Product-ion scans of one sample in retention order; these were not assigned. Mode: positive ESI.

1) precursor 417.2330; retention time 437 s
81.0699 (17), 121.1026 (17), 135.1136 (13), 149.1270 (4), 151.1465 (15), 155.0088 (100), 175.1452 (10), 245.2266 (40), 249.1833 (9), 263.2357 (69), 265.0835 (12)

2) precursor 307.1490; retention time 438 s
175.0386 (19), 187.0364 (3), 189.0547 (3), 201.0537 (4), 261.1441 (3), 271.1321 (14), 289.1427 (100)

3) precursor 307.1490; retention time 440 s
175.0394 (13), 187.0396 (4), 189.0565 (2), 201.0535 (5), 247.1286 (2), 271.1326 (11), 289.1433 (100)

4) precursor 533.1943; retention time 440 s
197.0712 (11), 197.1064 (40), 213.1025 (9), 225.1006 (28), 233.0852 (7), 247.1096 (15), 284.1165 (6), 317.1117 (6), 358.1127 (6), 397.1675 (46), 411.1806 (8), 453.1883 (7), 471.2016 (82), 472.2055 (8), 503.2046 (10), 515.1884 (34), 516.1976 (93), 533.2014 (100)

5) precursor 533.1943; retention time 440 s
173.0684 (14), 197.0713 (10), 197.1067 (100), 200.0941 (17), 211.1243 (11), 213.1021 (31), 225.1025 (26), 247.1073 (38), 269.0938 (8), 270.0995 (32), 271.1049 (7), 287.0998 (7), 369.1680 (7), 397.1652 (26), 398.1731 (8), 423.1407 (6), 471.2007 (16), 516.2009 (11)

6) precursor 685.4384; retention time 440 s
57.0684 (7), 83.0831 (8), 95.0852 (7), 145.0479 (3), 146.0625 (2), 219.0470 (5), 243.0748 (6), 267.1567 (23), 295.2232 (9), 332.1187 (3), 374.1314 (2), 441.2798 (77), 442.2829 (9), 535.4035 (2), 581.3918 (3), 603.4213 (2), 639.4423 (100), 640.1469 (4)

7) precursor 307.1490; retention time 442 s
175.0396 (11), 187.0373 (3), 189.0548 (5), 271.1328 (17), 289.1432 (100)

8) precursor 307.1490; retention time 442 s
175.0383 (11), 187.0375 (4), 271.1327 (12), 289.1431 (100)

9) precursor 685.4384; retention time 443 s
214.1236 (1), 215.0509 (4), 239.1597 (2), 267.1630 (2), 319.2203 (2), 423.2701 (26), 441.2810 (5), 469.2741 (17), 469.3828 (1), 476.3799 (1), 582.3912 (1), 639.4426 (50), 639.8048 (1), 640.4446 (4), 685.4480 (100)

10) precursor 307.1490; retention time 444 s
175.0397 (13), 187.0407 (5), 201.0541 (5), 271.1330 (10), 289.1434 (100)

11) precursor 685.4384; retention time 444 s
215.0502 (4), 239.1605 (5), 301.1173 (1), 301.2099 (1), 319.2192 (3), 365.2303 (4), 423.2701 (19), 441.2872 (6), 442.2882 (2), 469.2263 (2), 469.2752 (23), 636.0458 (1), 639.4442 (54), 639.7115 (2), 640.4471 (3), 683.5139 (2), 685.4481 (100)

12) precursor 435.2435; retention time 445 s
98.9822 (4), 141.1248 (7), 155.0109 (36), 160.1194 (3), 165.1605 (4), 173.0210 (4), 173.1311 (4), 186.2226 (4), 187.2207 (6), 189.1645 (3), 201.1270 (10), 202.1300 (6), 235.1166 (4), 245.2239 (25), 263.2374 (67), 335.1610 (8), 337.2727 (100), 417.2387 (21)

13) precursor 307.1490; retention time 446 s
175.0396 (11), 187.0367 (2), 215.0714 (2), 271.1319 (15), 289.1434 (100)

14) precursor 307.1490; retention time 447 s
175.0380 (12), 187.0368 (7), 189.0548 (3), 201.0533 (3), 261.1522 (2), 271.1327 (11), 289.1433 (100)

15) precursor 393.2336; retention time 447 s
57.0699 (6), 67.0525 (4), 95.0840 (11), 97.0980 (4), 98.9819 (8), 111.1165 (4), 123.1182 (4), 124.9979 (7), 143.0889 (2), 155.0104 (100), 179.1749 (3), 221.2259 (8), 227.1807 (5), 239.2370 (29), 267.1700 (5), 281.1837 (4), 295.2056 (3), 333.1253 (4)

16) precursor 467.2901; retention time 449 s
54.9858 (38), 95.0840 (100), 96.0542 (6), 120.0826 (17), 165.0759 (21), 209.0410 (46), 273.1458 (35)

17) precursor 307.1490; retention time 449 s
175.0396 (12), 187.0391 (6), 189.0549 (6), 191.0333 (3), 201.0534 (3), 261.1482 (2), 271.1324 (13), 289.1434 (100)

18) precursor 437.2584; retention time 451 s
58.0727 (4), 81.0698 (3), 97.0999 (6), 98.9850 (5), 107.0487 (5), 121.0989 (6), 155.0090 (60), 173.0198 (3), 201.1256 (3), 247.2412 (7), 265.2519 (75), 266.2571 (4), 307.1590 (2), 339.2896 (100), 340.2863 (2), 396.7187 (4), 419.2549 (51), 420.2574 (6)

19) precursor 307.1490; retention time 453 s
175.0381 (18), 187.0382 (8), 189.0553 (3), 191.0374 (3), 261.1478 (3), 271.1328 (12), 289.1429 (100), 290.1503 (2)

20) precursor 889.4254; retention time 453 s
125.1300 (2), 456.2148 (100), 457.2182 (6), 744.5943 (2)

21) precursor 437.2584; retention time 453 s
95.0861 (6), 97.0627 (3), 111.1157 (4), 123.1154 (3), 149.1308 (2), 155.0100 (73), 165.1615 (3), 173.0207 (10), 204.1099 (3), 223.1017 (2), 247.2436 (6), 265.2522 (57), 266.2599 (3), 293.1133 (4), 339.2895 (96), 340.2937 (3), 419.2559 (100), 420.2606 (4)

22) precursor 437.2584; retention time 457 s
71.0850 (3), 85.0638 (3), 95.0873 (4), 111.1132 (4), 125.1368 (3), 155.0106 (58), 173.0248 (3), 209.0177 (3), 247.2447 (4), 264.0142 (3), 264.2395 (4), 265.2530 (82), 266.2550 (4), 329.1142 (3), 337.2776 (5), 339.2892 (79), 339.3763 (7), 419.2552 (100)

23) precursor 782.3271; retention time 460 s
307.1530 (3), 440.1716 (100), 441.1739 (3), 458.1822 (24), 764.3295 (5)

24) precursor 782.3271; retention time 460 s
185.1074 (9), 213.1023 (100), 214.1043 (2), 228.0761 (40), 240.0772 (3), 271.1335 (2), 289.1434 (56), 307.1535 (34), 440.1718 (32)

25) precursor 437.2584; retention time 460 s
111.0770 (7), 135.1176 (4), 137.1310 (3), 149.1306 (5), 155.0090 (100), 156.1328 (4), 163.1499 (4), 173.0202 (9), 247.2413 (5), 265.2513 (39), 283.2625 (4), 321.1480 (6), 339.2887 (81), 419.2552 (69)

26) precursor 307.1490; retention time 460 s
55.0552 (2), 175.0391 (11), 187.0383 (7), 189.0548 (3), 193.0487 (2), 201.0534 (2), 271.1318 (14), 289.1431 (100)

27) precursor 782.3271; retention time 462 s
307.1539 (4), 440.1715 (100), 441.1728 (4), 458.1812 (25), 764.3252 (5), 782.3381 (44)

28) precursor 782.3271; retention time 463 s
185.1080 (11), 213.1017 (100), 228.0765 (38), 289.1429 (52), 307.1538 (27), 422.1610 (2), 440.1701 (32)

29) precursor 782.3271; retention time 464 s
307.1535 (10), 440.1709 (100), 441.1775 (4), 458.1815 (35), 764.3308 (7)

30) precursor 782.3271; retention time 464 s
185.1062 (15), 213.1017 (100), 228.0755 (44), 240.0747 (4), 289.1426 (49), 290.1437 (2), 307.1531 (30), 422.1586 (2), 440.1703 (32), 441.1693 (2)

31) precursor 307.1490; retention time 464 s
41.0373 (2), 175.0372 (12), 189.0547 (6), 201.0538 (5), 261.1479 (2), 271.1322 (11), 289.1424 (100)

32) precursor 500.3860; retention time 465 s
139.0382 (4), 144.1005 (3), 236.1471 (11), 256.0944 (23), 257.0921 (2), 287.0959 (3), 307.1529 (3), 331.0849 (11), 359.0796 (7), 366.0415 (2), 377.0870 (2), 380.1875 (4), 385.1905 (4), 393.2363 (2), 436.3642 (2), 457.2126 (3), 482.3844 (11), 500.3925 (100)

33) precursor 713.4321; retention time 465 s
107.0879 (5), 149.0230 (4), 198.0704 (4), 215.0498 (3), 219.1033 (5), 239.1620 (5), 263.2354 (7), 375.0891 (3), 395.1235 (4), 451.2667 (11), 480.3431 (5), 497.2688 (10), 535.1719 (3), 647.3211 (3), 667.4369 (46), 668.4372 (9), 668.4814 (4), 713.4417 (100)

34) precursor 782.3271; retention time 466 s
425.2453 (3), 440.1716 (100), 441.1713 (8), 458.1842 (22), 459.1875 (3), 529.7405 (2), 764.3289 (10), 782.3379 (43)

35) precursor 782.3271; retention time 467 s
147.1156 (7), 175.0363 (6), 185.1081 (18), 185.1634 (4), 189.0170 (7), 193.0527 (5), 201.1024 (5), 213.1014 (96), 214.1082 (4), 228.0764 (53), 229.0724 (5), 240.0764 (8), 289.1430 (100), 290.1455 (9), 307.1529 (48), 422.1649 (5), 440.1703 (59), 467.2213 (5)

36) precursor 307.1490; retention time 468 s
95.0846 (3), 109.1008 (2), 175.0383 (15), 187.0385 (5), 189.0550 (5), 191.0336 (5), 193.0488 (2), 261.1485 (4), 271.1333 (17), 289.1429 (100), 290.1436 (2)

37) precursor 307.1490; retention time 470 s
175.0400 (11), 187.0363 (3), 189.0533 (2), 191.0326 (3), 271.1329 (18), 289.1426 (100)

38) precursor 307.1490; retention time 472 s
55.0533 (2), 175.0387 (19), 187.0376 (9), 189.0546 (6), 201.0537 (3), 203.0724 (2), 261.1478 (3), 271.1313 (12), 289.1429 (100)

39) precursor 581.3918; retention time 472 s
55.0538 (22), 111.0147 (2), 163.0750 (10), 171.0257 (8), 191.1042 (9), 237.1511 (14), 267.1624 (17), 291.1922 (12), 309.1064 (11), 337.2325 (57), 413.2519 (8), 535.3989 (56), 536.4031 (11), 546.1810 (7), 559.3118 (4), 581.3998 (100)

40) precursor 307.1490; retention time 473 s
149.0251 (3), 175.0396 (15), 187.0387 (6), 189.0552 (3), 191.0327 (3), 201.0537 (2), 203.0686 (2), 215.0701 (5), 261.1486 (4), 271.1331 (16), 272.1364 (3), 289.1435 (100), 290.1448 (2), 307.1529 (4)

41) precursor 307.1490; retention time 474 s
55.0550 (2), 162.0658 (3), 175.0385 (21), 187.0383 (9), 191.0366 (2), 201.0548 (2), 271.1318 (24), 289.1427 (100), 290.1442 (4)

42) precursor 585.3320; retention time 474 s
149.0589 (43), 186.2240 (49), 213.1037 (16), 301.1432 (90), 319.1559 (57), 416.2351 (15), 440.1667 (10), 508.2700 (7), 539.1609 (6), 544.3495 (18), 549.3196 (25), 549.4180 (16), 560.5800 (4), 567.3307 (100), 567.4336 (10), 568.3233 (15)

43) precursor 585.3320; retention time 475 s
186.2233 (4), 279.1937 (4), 301.1426 (100), 302.1467 (12), 319.1526 (31), 434.2876 (4), 549.3199 (9), 567.3323 (20), 568.3284 (5), 585.3391 (7)

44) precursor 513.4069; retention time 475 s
69.0684 (4), 71.0852 (6), 133.1004 (3), 137.1325 (4), 149.1307 (3), 163.1106 (3), 163.1467 (3), 167.1048 (7), 177.1635 (5), 181.1232 (14), 219.2092 (7), 233.2248 (16), 243.2125 (5), 261.2202 (19), 279.2319 (100), 297.2416 (35), 477.3911 (18), 495.4041 (26)

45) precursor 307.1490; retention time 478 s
69.0688 (2), 175.0385 (11), 189.0540 (4), 191.0326 (2), 201.0537 (3), 261.1502 (2), 271.1328 (14), 289.1428 (100)

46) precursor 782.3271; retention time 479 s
213.0980 (2), 307.1536 (4), 342.9950 (2), 440.1711 (100), 441.3240 (3), 458.1776 (22), 479.7526 (2), 746.3101 (14), 747.3293 (2), 747.8513 (2), 764.3281 (21), 782.3387 (68)

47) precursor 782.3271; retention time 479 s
185.1060 (10), 213.1017 (100), 214.1077 (6), 228.0762 (61), 240.0769 (5), 271.1330 (3), 289.1437 (41), 307.1537 (36), 338.1285 (2), 440.1723 (49), 563.5667 (3)

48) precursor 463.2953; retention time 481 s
52.9996 (32), 68.0245 (17), 81.0705 (23), 83.0107 (11), 95.0460 (31), 111.0414 (100), 127.0365 (32), 141.0541 (18), 156.0768 (19), 169.0832 (15), 170.0920 (9), 186.0841 (15), 199.0933 (29), 207.0320 (14), 215.1018 (8), 299.0303 (11), 337.1580 (52), 377.1947 (30)

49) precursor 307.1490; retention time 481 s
163.0352 (2), 175.0392 (14), 187.0409 (7), 193.0510 (2), 201.0544 (6), 261.1478 (2), 271.1338 (20), 289.1428 (100), 290.1450 (5)

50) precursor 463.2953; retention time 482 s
68.0214 (10), 83.0108 (6), 84.0785 (6), 95.0502 (6), 107.0831 (4), 111.0404 (30), 112.0477 (10), 141.0510 (6), 142.0587 (8), 155.0681 (5), 156.0712 (14), 199.0936 (8), 207.0276 (7), 234.9913 (8), 243.1229 (4), 337.1633 (33), 377.1931 (30), 463.3003 (100)

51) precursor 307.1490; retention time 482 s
109.1006 (2), 175.0373 (20), 187.0395 (2), 193.0472 (2), 261.1482 (2), 271.1334 (16), 289.1436 (100), 290.1414 (3)

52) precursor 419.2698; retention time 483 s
53.0001 (71), 68.0243 (71), 68.0526 (8), 74.0229 (74), 83.0107 (100), 98.0371 (44), 98.9856 (83), 124.1183 (46), 290.1444 (10), 333.1645 (44)

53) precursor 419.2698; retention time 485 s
55.0537 (59), 57.0683 (39), 83.0502 (44), 142.0596 (56), 155.0085 (36), 193.1064 (5), 252.0315 (100), 279.1357 (29)

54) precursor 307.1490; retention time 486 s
71.0857 (3), 175.0393 (12), 187.0396 (7), 189.0558 (4), 191.0710 (3), 271.1331 (13), 289.1430 (100)

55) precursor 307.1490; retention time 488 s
55.0537 (2), 69.0697 (3), 175.0396 (13), 187.0397 (8), 189.0549 (3), 201.0565 (3), 215.0652 (2), 271.1328 (10), 289.1427 (100)

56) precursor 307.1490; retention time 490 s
175.0398 (17), 177.0530 (3), 187.0372 (6), 189.0565 (8), 191.0705 (3), 271.1302 (11), 289.1433 (100), 290.1434 (2)

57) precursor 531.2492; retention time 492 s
95.0849 (7), 211.1205 (9), 212.1322 (6), 251.0169 (100), 252.0261 (6), 275.1659 (5), 276.0251 (11), 281.2012 (10), 291.0486 (14), 292.0546 (7), 296.2233 (5), 309.2299 (4), 321.0956 (4), 347.1133 (10), 367.2345 (5), 433.1465 (29), 435.1595 (4), 531.2570 (69)

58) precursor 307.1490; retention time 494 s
165.0549 (2), 175.0387 (15), 187.0363 (11), 189.0544 (3), 261.1479 (2), 271.1324 (12), 289.1433 (100), 290.1457 (2)

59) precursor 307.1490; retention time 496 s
109.1005 (3), 175.0394 (11), 187.0384 (4), 187.0786 (2), 189.0550 (3), 191.0348 (3), 271.1328 (22), 289.1428 (100), 290.1454 (2)

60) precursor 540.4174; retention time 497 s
81.0692 (2), 123.1163 (20), 283.2648 (6), 300.2910 (5), 340.3210 (100), 341.3250 (3), 366.3356 (2)

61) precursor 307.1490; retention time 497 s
57.0689 (5), 175.0398 (20), 177.0530 (2), 187.0390 (8), 189.0553 (8), 191.0326 (4), 205.0496 (3), 271.1330 (20), 289.1429 (100), 290.1443 (4)

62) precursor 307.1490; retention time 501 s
159.0398 (2), 173.0204 (3), 175.0389 (19), 191.0331 (5), 201.0537 (6), 215.0731 (2), 271.1334 (19), 289.1435 (100)

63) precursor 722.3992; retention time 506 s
57.0709 (17), 67.0554 (11), 74.0228 (12), 109.0642 (18), 123.1148 (10), 173.0930 (17), 212.0517 (17), 251.1801 (12), 260.0764 (47), 278.0913 (12), 285.1848 (12), 360.1468 (14), 393.3190 (13), 409.3044 (25), 638.3725 (21), 686.3839 (100), 687.3863 (14), 704.4003 (87)

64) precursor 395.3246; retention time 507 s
67.0526 (20), 83.0834 (34), 121.1024 (15), 125.1296 (40), 151.1124 (25), 157.1059 (5), 161.1304 (26), 187.1447 (4), 197.1326 (10), 211.1498 (9), 213.1618 (16), 251.1801 (31), 269.1886 (8), 271.2010 (13), 311.2369 (7), 354.2681 (15), 377.3204 (33), 395.3296 (100)

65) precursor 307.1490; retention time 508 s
43.0528 (2), 67.0548 (3), 109.1036 (2), 121.1033 (3), 175.0395 (13), 187.0404 (2), 189.0559 (3), 201.0536 (3), 271.1331 (11), 289.1432 (100)

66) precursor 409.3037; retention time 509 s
69.0686 (7), 71.0500 (3), 123.1153 (3), 141.1254 (10), 163.1457 (3), 186.2207 (74), 187.2250 (8), 227.1455 (3), 241.1597 (5), 265.1567 (9), 267.1733 (40), 279.1762 (3), 295.1520 (4), 295.1995 (3), 307.2405 (3), 321.2209 (4), 391.3052 (5), 409.3072 (100)

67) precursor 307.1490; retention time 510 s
175.0392 (12), 177.0528 (2), 187.0404 (4), 189.0546 (4), 191.0372 (2), 201.0524 (5), 205.0473 (2), 261.1485 (3), 271.1329 (15), 289.1436 (100)

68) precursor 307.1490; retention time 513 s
93.0693 (4), 163.0394 (2), 175.0394 (20), 187.0394 (4), 189.0553 (3), 201.0542 (7), 271.1327 (14), 289.1435 (100), 289.2029 (2)

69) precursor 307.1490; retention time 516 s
67.0531 (2), 97.0999 (4), 161.0958 (2), 175.0394 (26), 187.0412 (4), 189.0568 (3), 191.0366 (3), 193.0486 (5), 201.0534 (4), 271.1317 (24), 289.1426 (100), 290.1447 (2), 307.1527 (3)

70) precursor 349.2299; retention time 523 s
50.9937 (3), 98.0420 (2), 99.0817 (1), 166.1007 (1), 195.0996 (2), 203.1026 (5), 207.0981 (1), 209.1156 (4), 235.1304 (36), 249.1465 (17), 275.1276 (3), 303.1507 (2), 305.2064 (2), 331.1868 (16), 349.2340 (100)

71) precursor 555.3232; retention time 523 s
57.0699 (3), 256.0724 (2), 257.0799 (3), 270.0883 (4), 271.0963 (8), 283.0958 (2), 379.1899 (3), 381.2052 (13), 385.2018 (3), 397.2009 (29), 491.3147 (5), 509.3264 (100), 510.3273 (5)

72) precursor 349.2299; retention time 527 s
203.1022 (7), 209.1126 (6), 235.1289 (50), 249.1457 (12), 275.1267 (5), 303.1564 (7), 331.1798 (2), 332.1869 (3), 349.2338 (100)

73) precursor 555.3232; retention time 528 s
57.0699 (3), 256.0691 (3), 257.0766 (2), 269.0821 (5), 270.0878 (6), 271.0965 (8), 283.0948 (3), 367.1875 (2), 379.1902 (6), 381.2060 (15), 383.1845 (3), 385.2005 (2), 397.1988 (24), 398.2039 (2), 491.3120 (5), 509.3248 (100), 510.3272 (4)

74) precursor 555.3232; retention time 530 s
57.0688 (3), 69.0696 (7), 83.0863 (5), 161.0601 (3), 256.0734 (4), 270.0871 (7), 271.0959 (9), 281.0811 (2), 297.1092 (3), 299.0898 (4), 351.1916 (3), 379.1888 (8), 381.2053 (15), 397.1997 (32), 491.3127 (5), 509.3252 (100), 510.3298 (5)

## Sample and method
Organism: Penicillium atrosanguineum
Instrument: 6545 Q-TOF LC/MS
Preparation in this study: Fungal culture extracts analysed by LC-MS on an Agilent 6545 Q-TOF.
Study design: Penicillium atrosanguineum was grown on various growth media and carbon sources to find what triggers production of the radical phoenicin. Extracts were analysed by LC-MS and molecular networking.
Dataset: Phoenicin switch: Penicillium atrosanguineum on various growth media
